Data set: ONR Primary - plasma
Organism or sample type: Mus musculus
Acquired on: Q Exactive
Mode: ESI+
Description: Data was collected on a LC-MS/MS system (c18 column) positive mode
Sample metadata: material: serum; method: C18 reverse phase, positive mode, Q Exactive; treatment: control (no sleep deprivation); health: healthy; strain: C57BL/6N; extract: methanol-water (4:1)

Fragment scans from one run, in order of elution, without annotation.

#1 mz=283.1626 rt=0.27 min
166.0839  100 / 140.0681  56 / 283.1625  12 / 167.0874  4 / 74.0967  2

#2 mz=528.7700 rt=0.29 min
169.9860  100 / 80.9480  66 / 177.0241  50 / 177.0602  31 / 191.0404  26 / 135.0028  19 / 234.9817  18 / 150.0135  18
181.0079  17 / 82.9451  17 / 120.0027  16 / 104.9922  16 / 164.9194  11 / 176.0285  10 / 164.0294  9 / 104.0082  9
297.0078  9 / 96.9217  7 / 180.0036  7 / 120.9874  7 / 196.8648  7 / 214.0070  6 / 256.8214  6 / 222.8792  6
285.9028  6 / 138.9065  5 / 198.8609  5 / 308.1787  5

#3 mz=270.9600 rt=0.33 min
80.9481  100 / 234.9816  23 / 212.9998  15 / 214.0064  10 / 212.9752  7 / 140.0684  7 / 62.9822  4 / 243.0042  4
85.0287  3 / 110.0716  2 / 135.0029  2 / 140.1434  2 / 261.0147  2

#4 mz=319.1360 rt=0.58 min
227.0891  100 / 86.0966  90 / 319.1361  72 / 201.1232  21 / 229.1179  19 / 205.0817  15 / 183.1127  13 / 87.0999  8
115.0365  7 / 228.0914  3 / 157.1343  2 / 88.0394  2 / 206.0855  2 / 272.8678  2 / 187.0710  2 / 170.0444  2
230.1217  2

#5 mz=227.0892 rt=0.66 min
227.0893  100 / 187.0277  44 / 70.9581  20 / 72.9374  17 / 205.0378  15 / 113.9634  9 / 84.9597  7 / 163.0025  7
203.0008  6 / 144.9927  5 / 88.9682  5 / 143.9967  5 / 169.0172  5 / 90.9475  5 / 210.0428  5 / 130.9779  4
209.0785  4 / 84.0809  4 / 104.1318  4 / 90.8901  4 / 63.9837  4

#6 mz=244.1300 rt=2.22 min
244.1331  100 / 102.0913  13 / 102.0552  10 / 180.9601  8 / 218.7929  7 / 165.8077  6 / 105.1104  6

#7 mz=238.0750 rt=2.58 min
215.0589  100 / 59.0496  34 / 206.1170  33 / 233.0694  21 / 238.0758  19 / 197.0483  15 / 178.1225  11 / 215.0113  8
173.0116  5 / 172.9416  4 / 103.0753  4 / 190.9524  4 / 214.9150  4 / 134.9037  4 / 156.0328  4 / 56.9652  4
195.9572  3 / 72.9370  3 / 84.9597  2 / 74.9709  2

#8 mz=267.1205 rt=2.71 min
267.1205  100 / 234.1491  14 / 151.1223  11 / 178.0857  11 / 250.1795  8 / 69.0450  8 / 85.1069  8 / 84.9600  7
261.1846  7 / 74.0605  7 / 70.0654  7

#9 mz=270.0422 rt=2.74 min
247.0264  100 / 229.0748  63 / 247.0845  47 / 84.9597  23 / 270.0421  22 / 229.0161  21 / 109.1012  10 / 201.0796  9
211.0056  5 / 219.0908  5 / 173.0488  3 / 248.0287  3 / 56.9654  3 / 72.9374  3 / 183.0698  3 / 261.0429  3
125.1230  2 / 165.0913  2 / 175.0056  2 / 150.8400  2 / 190.9162  2

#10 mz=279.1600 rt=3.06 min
204.0441  100 / 124.0868  41 / 156.0113  20 / 108.0438  12 / 265.8216  10 / 84.9599  9 / 145.8376  9

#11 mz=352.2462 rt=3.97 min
352.2475  100 / 259.3442  1 / 170.6109  1 / 117.3058  1 / 88.6186  1 / 79.8358  1 / 150.1385  1 / 75.5183  1
103.5067  1

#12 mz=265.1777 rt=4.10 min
265.1772  100 / 81.0700  7 / 83.0857  5 / 246.2239  4 / 87.0410  4 / 95.0852  4 / 124.0156  4 / 84.9598  3

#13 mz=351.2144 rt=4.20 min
351.2129  100 / 101.0599  15 / 220.1301  4 / 102.0332  3

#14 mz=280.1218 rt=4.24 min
257.1060  100 / 280.1226  27 / 275.1169  25 / 239.0950  14 / 93.0697  3 / 247.1881  3 / 216.9509  3 / 81.0701  3
248.1644  3 / 95.0852  3 / 84.9597  3 / 176.9693  2 / 53.9311  2

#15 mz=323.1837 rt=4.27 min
323.1822  100 / 291.2053  67 / 304.2267  39 / 259.1217  16 / 263.2111  14 / 178.1226  13 / 305.1731  11 / 305.2292  10
279.1911  9 / 74.9311  9 / 303.7736  8 / 133.9684  8 / 292.2259  8 / 181.1490  7

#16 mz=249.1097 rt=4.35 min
249.1100  100 / 207.1356  100 / 84.9598  56 / 208.1387  27 / 143.9970  19 / 125.9863  18 / 184.9504  6 / 203.9382  6
109.1195  5 / 121.1012  5 / 158.8846  5 / 81.0701  4 / 69.0703  4 / 226.9241  4 / 79.0543  4 / 119.0851  4
109.8929  4 / 109.0651  4

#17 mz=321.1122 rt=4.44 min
257.0695  100 / 275.0800  66 / 201.0070  48 / 280.0853  26 / 182.9965  24 / 219.0178  15 / 298.0959  9 / 239.0587  8
224.0226  7 / 304.2269  5 / 56.9653  4 / 258.0727  4 / 276.0841  4 / 271.0847  4 / 164.9861  3 / 289.0958  2
281.0889  2

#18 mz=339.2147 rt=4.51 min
339.2145  100 / 185.8346  3 / 246.2353  2 / 91.9915  2 / 255.2649  2 / 291.8700  2 / 97.8874  2 / 70.8929  2

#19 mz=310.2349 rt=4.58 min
310.2346  100 / 81.0699  10 / 67.0544  7 / 69.0704  6 / 275.2006  5 / 95.0851  5 / 156.0782  5 / 109.1015  4
105.0697  4 / 57.0703  3

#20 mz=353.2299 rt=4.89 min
353.2268  100 / 265.1778  24 / 335.2193  9 / 270.9149  8 / 311.9435  8 / 84.9598  6 / 159.1363  6 / 104.0893  6
64.9870  5 / 60.9489  5

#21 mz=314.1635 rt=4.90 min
84.9598  100 / 273.1367  54 / 291.1476  51 / 314.1645  21 / 102.9706  11 / 255.1273  10 / 97.1013  9 / 81.0701  5
292.1501  4 / 83.0859  4 / 125.9863  4 / 56.9655  4 / 55.0547  4 / 245.1416  4 / 273.0902  3 / 69.0702  3
95.0854  3 / 95.0491  3 / 103.0911  2 / 67.0545  2 / 143.9969  2 / 120.9813  2 / 63.9762  2

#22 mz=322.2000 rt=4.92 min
138.0220  100 / 322.2043  10 / 120.0114  8 / 303.2504  4 / 304.1925  2 / 290.2113  2

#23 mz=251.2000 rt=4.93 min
251.1986  100 / 233.1899  46 / 95.0855  42 / 155.1066  37 / 137.0961  35 / 109.1012  25 / 215.1789  24 / 175.1478  23
119.0855  20 / 121.1010  18 / 113.0958  17 / 191.1427  16 / 81.0699  16 / 135.1170  15 / 85.0649  14 / 133.1011  13
219.1492  13 / 93.0699  12 / 57.0703  11 / 71.0858  11 / 191.1800  10 / 105.0699  9 / 97.0650  9 / 67.0547  9
99.0804  9 / 189.1635  8 / 107.0855  6 / 135.0802  6

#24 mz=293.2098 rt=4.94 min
293.2090  100 / 275.2011  28 / 81.0700  21 / 105.0698  20 / 95.0854  19 / 84.9598  19 / 123.0805  9 / 93.0700  8
145.1012  8 / 85.0650  8 / 147.1170  7 / 67.0546  7 / 97.0647  7 / 109.0645  6 / 55.0548  6 / 257.1910  6
159.1170  6 / 119.0858  5 / 109.1013  5 / 131.0853  5 / 91.0542  5 / 262.1442  5 / 95.0495  5 / 107.0857  5
151.1122  5 / 57.0703  5 / 121.1012  5 / 165.1271  5

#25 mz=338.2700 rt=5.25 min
338.2690  100 / 315.1478  44 / 138.0214  40 / 140.0175  37 / 333.1577  30 / 297.1369  25 / 232.9275  10 / 139.0253  8
241.1109  8 / 84.9600  6 / 120.0114  6 / 279.1948  6 / 234.7983  6 / 95.0852  5 / 152.0281  5 / 120.9218  5
56.0523  4 / 83.0029  4

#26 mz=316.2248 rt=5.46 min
316.2246  100 / 254.2482  7 / 95.0857  6 / 81.0700  5 / 239.9817  5 / 219.2123  5 / 255.2472  5 / 246.1463  5
70.9559  4 / 76.0206  3 / 60.9480  3 / 60.0578  3

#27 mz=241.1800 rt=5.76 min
241.1764  100 / 57.0704  62 / 69.0702  44 / 83.0856  36 / 81.0699  34 / 95.0856  33 / 200.2011  29 / 109.1010  27
135.1167  27 / 55.0548  25 / 107.0856  25 / 149.1322  16 / 123.1165  14 / 127.1115  14 / 163.1480  13 / 121.1013  13
97.1014  13 / 158.1538  12 / 93.0698  12 / 223.1695  11 / 71.0858  10 / 79.0544  10 / 67.0548  9 / 177.1641  9
195.1740  9 / 117.9545  7 / 118.9239  7 / 96.8961  6

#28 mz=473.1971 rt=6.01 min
473.1977  100 / 455.1862  42 / 319.1941  28 / 210.9677  24 / 154.9418  23 / 172.9522  21 / 228.9786  20 / 337.2042  19
136.9314  14 / 360.2218  7 / 192.9567  5 / 190.9627  4 / 456.1913  3 / 233.9839  2 / 399.1618  2 / 338.2075  2
343.3844  2 / 64.0201  1

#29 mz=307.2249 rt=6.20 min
307.2239  100 / 173.1324  22 / 275.2001  21 / 159.1168  13 / 81.0700  8 / 257.1907  7 / 95.0855  6 / 93.0698  5
67.0546  5 / 119.0850  4 / 133.1010  4 / 121.1015  4 / 107.0856  4 / 191.1433  4 / 163.1118  2 / 239.1795  2
229.1955  2 / 177.1272  2 / 69.0702  2 / 289.2151  2 / 91.0541  2 / 184.0730  2 / 79.0546  2 / 83.0859  2
57.0704  2 / 276.2039  2 / 97.1008  2 / 109.1013  2

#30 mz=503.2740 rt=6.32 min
467.2975  100 / 503.2751  14 / 468.2997  14 / 89.0596  3 / 86.0961  2

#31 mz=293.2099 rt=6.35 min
293.2078  100 / 81.0700  58 / 95.0856  57 / 275.2010  47 / 67.0545  34 / 109.1012  29 / 93.0697  21 / 123.1168  20
95.0491  19 / 57.0703  19 / 235.1692  19 / 69.0701  19 / 107.0853  18 / 79.0544  16 / 121.1011  16 / 149.0960  15
97.1011  14 / 109.0647  14 / 83.0854  13 / 133.1010  13 / 173.1322  9 / 119.0855  8 / 135.1167  8 / 257.1892  8
233.1893  8 / 71.0857  8 / 123.0804  8 / 84.9597  8

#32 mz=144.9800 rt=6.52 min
121.9661  100 / 62.9294  22 / 144.9821  15 / 103.9555  14 / 122.0191  4

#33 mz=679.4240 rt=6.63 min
341.1788  100 / 359.1895  74 / 382.2054  22 / 342.1822  10 / 400.2166  7 / 377.2002  7 / 360.1929  6 / 89.0597  5
373.2058  2 / 383.2079  2 / 133.0857  2 / 56.9646  2

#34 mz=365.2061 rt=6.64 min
365.2072  100 / 341.1988  27 / 62.9822  21 / 347.1987  20 / 243.1011  10 / 323.1879  9 / 342.2008  9 / 306.1504  5
59.0832  4

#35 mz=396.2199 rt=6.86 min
337.1822  100 / 355.1930  43 / 378.2076  35 / 335.1658  33 / 338.1847  7 / 353.1782  6 / 95.0853  4 / 333.1517  4
379.2065  4 / 347.8105  3 / 379.3093  3 / 135.0804  3 / 72.9374  3 / 126.1081  3 / 107.9183  3 / 57.0703  3
65.9478  2

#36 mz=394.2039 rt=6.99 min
353.1767  100 / 371.1880  92 / 394.2035  45 / 351.1612  20 / 354.1812  12 / 385.2036  11 / 372.1907  6 / 369.1720  6
95.0854  4 / 134.1091  3 / 57.0705  3 / 130.9793  3 / 380.0658  3 / 121.1023  2 / 88.9446  2

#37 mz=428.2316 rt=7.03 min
285.1732  100 / 303.1837  55 / 387.2052  33 / 341.2000  20 / 308.1891  20 / 267.1621  17 / 326.2000  9 / 428.2365  9
286.1769  7 / 382.2267  5 / 359.2107  4 / 304.1877  4 / 112.9908  4 / 131.0017  3 / 299.1893  3 / 388.2093  3
149.0118  2 / 349.2147  2 / 85.0284  2

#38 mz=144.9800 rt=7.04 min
121.9661  100 / 62.9295  21 / 103.9555  15 / 144.9821  14 / 131.9616  2

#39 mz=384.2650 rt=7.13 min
348.2873  100 / 343.2214  36 / 361.2288  21 / 349.2910  15 / 84.9597  7 / 95.0852  5 / 349.2368  4 / 57.0704  4
362.2341  4 / 109.1014  4 / 69.0701  3 / 71.0860  3 / 81.0338  3

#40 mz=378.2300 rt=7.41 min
337.2048  100 / 355.2152  65 / 378.2312  27 / 338.2087  12 / 57.0703  5 / 95.0852  4 / 89.0593  4 / 319.1930  4
81.0700  4 / 350.1942  4 / 342.1829  3 / 123.0444  3 / 121.1005  3 / 67.0545  3 / 55.0545  2

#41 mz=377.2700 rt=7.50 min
377.2653  100 / 81.0702  88 / 95.0856  84 / 337.2005  75 / 109.1013  40 / 133.0863  33 / 350.1483  25 / 89.0597  25
71.0857  25 / 67.0545  22

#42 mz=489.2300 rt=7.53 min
105.0699  100 / 451.3030  12 / 211.0941  10 / 119.0490  10 / 317.1783  4 / 447.1364  3 / 452.3068  3 / 343.2216  3
328.2311  2 / 401.9077  2 / 197.2343  2

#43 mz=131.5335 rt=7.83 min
88.0042  100 / 87.0041  85 / 113.9636  31 / 111.0201  31 / 97.0095  28 / 77.9989  24 / 89.0019  22 / 115.9640  19
110.0200  17 / 112.0179  7 / 98.0072  6 / 95.0120  6 / 78.9990  5 / 99.0136  5 / 94.0118  5 / 96.0093  5
100.0142  4 / 117.9594  4 / 116.9719  4 / 90.0084  3 / 85.0067  2

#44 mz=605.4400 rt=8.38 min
325.1981  100 / 605.4414  63 / 177.1275  38 / 207.1014  24 / 263.1639  18 / 87.0442  14 / 121.0644  13 / 178.1307  7
326.2016  7 / 95.0856  5 / 81.0702  4 / 163.0753  4 / 541.5546  4 / 397.9178  4 / 52.0744  2

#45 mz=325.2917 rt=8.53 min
93.0367  100 / 75.0264  60 / 284.2945  40 / 116.0526  32 / 325.2919  28 / 261.8943  18 / 233.8994  12 / 284.9108  8
57.0704  6 / 243.8846  6 / 238.8791  5 / 107.0525  5 / 71.0859  4 / 95.0856  4 / 69.0704  4 / 116.9721  2
83.0857  2

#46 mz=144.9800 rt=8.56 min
121.9662  100 / 103.9556  23 / 62.9295  23 / 144.9822  13 / 131.9618  4

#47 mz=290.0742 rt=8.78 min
267.0584  100 / 290.0750  43 / 265.0428  24 / 121.9659  20 / 163.0178  17 / 125.9974  9 / 139.9223  9 / 166.9701  7
222.0012  5 / 121.9271  4

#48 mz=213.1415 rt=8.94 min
149.9404  100 / 131.9298  74 / 172.9563  43 / 213.1418  23 / 90.9032  14 / 145.0429  6 / 148.9436  6 / 129.0479  5
130.9328  5 / 163.9566  5 / 121.9569  4 / 167.9508  4 / 195.1313  4 / 88.0758  3 / 148.9689  3 / 130.9584  2
171.9597  2

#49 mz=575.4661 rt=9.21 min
125.0961  100 / 97.1011  83 / 575.4625  79 / 81.0701  71 / 95.0855  66 / 557.4543  63 / 189.1118  51 / 107.0853  43
83.0856  42 / 109.1011  39 / 67.0545  37 / 55.0546  30 / 71.0859  22 / 121.1007  15 / 57.0704  14 / 69.0701  14
119.0855  12 / 389.3412  11 / 93.0698  11 / 135.0800  11 / 153.0910  10 / 539.4481  10 / 147.1172  10 / 133.1007  10
149.1318  10 / 79.0544  9 / 521.4402  9 / 123.1163  9

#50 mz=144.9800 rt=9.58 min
121.9661  100 / 62.9294  23 / 103.9555  18 / 144.9821  15 / 131.9616  3

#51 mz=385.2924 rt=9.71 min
385.2916  100 / 115.9640  11 / 135.8874  6 / 240.7579  5 / 76.0601  5 / 51.9773  4
